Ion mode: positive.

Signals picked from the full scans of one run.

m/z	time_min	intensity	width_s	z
498.400	17.78	1.4e1	4	-
170.102	17.78	1.4e1	3	-
129.994	17.79	2.3e1	4	-
670.626	17.80	4.0e1	3	-
675.660	17.80	3.6e1	9	-
377.800	17.82	2.4e1	3	-
137.970	17.83	5.0e1	3	-
201.984	17.83	4.7e1	4	-
109.522	17.83	2.3e1	2	-
358.819	17.83	4.9e1	7	-
370.838	17.83	4.6e1	3	-
520.738	17.83	3.7e1	3	-
124.961	17.83	3.3e1	5	-
158.009	17.83	3.2e1	5	-
112.967	17.84	5.0e1	3	-
272.883	17.84	4.3e1	5	-
325.830	17.85	2.2e1	5	-
110.525	17.86	2.3e1	4	-
127.969	17.86	1.1e1	4	-
126.969	17.87	3.6e1	11	-
102.020	17.87	1.5e1	3	-
139.471	17.87	1.5e1	3	-
354.842	17.88	3.7e1	3	-
217.868	17.88	2.5e1	9	-
167.991	17.88	1.2e1	5	-
341.811	17.88	5.2e1	5	-
353.837	17.88	4.5e1	4	-
426.773	17.88	1.7e1	4	-
174.961	17.89	5.0e1	4	-
133.933	17.89	4.5e1	4	-
293.864	17.89	3.4e1	3	-
212.886	17.89	1.9e1	4	-
145.940	17.90	4.1e1	2	-
129.962	17.90	1.5e1	3	-
434.726	17.91	2.6e1	4	-
160.967	17.91	1.6e1	5	-
156.973	17.92	4.6e1	16	-
139.994	17.92	2.6e1	4	-
270.892	17.93	4.1e1	5	-
153.004	17.93	2.3e1	4	-
265.886	17.93	9.1e0	3	-
110.521	17.94	4.7e1	5	-
143.969	17.94	3.1e1	9	-
149.957	17.94	4.5e1	7	-
140.964	17.94	2.7e1	5	-
271.900	17.94	1.9e1	8	-
109.021	17.94	1.8e1	7	-
127.460	17.94	1.6e1	4	-
492.734	17.94	1.4e1	5	-
164.000	17.95	1.6e1	4	-
262.868	17.97	3.5e1	6	-
512.831	17.97	3.2e1	11	-
494.826	17.97	3.2e1	4	-
449.812	17.97	1.4e1	4	-
236.941	17.97	1.0e1	4	-
145.935	17.98	4.3e1	10	-
304.895	17.98	4.2e1	14	-
102.014	17.98	1.3e1	5	-
185.922	17.98	1.2e1	4	-
136.467	17.98	1.2e1	5	-
103.962	17.98	1.1e1	5	-
496.730	17.98	9.1e0	3	-
110.524	17.99	2.9e1	4	-
146.980	17.99	2.3e1	8	-
421.806	17.99	1.7e1	4	-
525.723	17.99	1.6e1	5	-
270.896	17.99	2.8e1	6	-
244.387	17.99	1.0e1	3	-
144.986	18.00	3.2e1	7	-
148.474	18.00	1.7e1	8	-
117.939	18.01	3.1e1	7	-
131.973	18.01	2.0e1	8	-
180.993	18.01	1.7e1	4	-
247.947	18.01	1.3e1	3	-
124.960	18.01	1.1e1	4	-
276.905	18.03	2.6e1	13	-
109.023	18.03	1.3e1	9	-
126.965	18.05	2.3e1	7	-
525.729	18.05	1.4e1	2	-
218.877	18.05	1.3e1	10	-
409.787	18.05	1.1e1	4	-
125.969	18.05	1.0e1	5	-
480.728	18.07	3.0e1	4	-
112.016	18.07	2.9e1	8	-
318.797	18.07	2.1e1	3	-
247.876	18.07	2.1e1	7	-
185.922	18.07	1.3e1	2	-
217.864	18.08	1.4e1	11	-
124.962	18.08	1.3e1	5	-
199.990	18.09	1.1e1	6	-
305.902	18.10	1.5e1	10	-
480.713	18.10	2.3e1	5	-
259.890	18.11	3.8e1	3	-
217.870	18.11	1.2e1	3	-
153.955	18.11	1.1e1	4	-
241.894	18.12	2.9e1	10	-
410.790	18.12	1.2e1	7	-
507.730	18.12	1.0e1	4	-
213.896	18.13	9.1e0	6	-
247.874	18.14	2.0e1	4	-
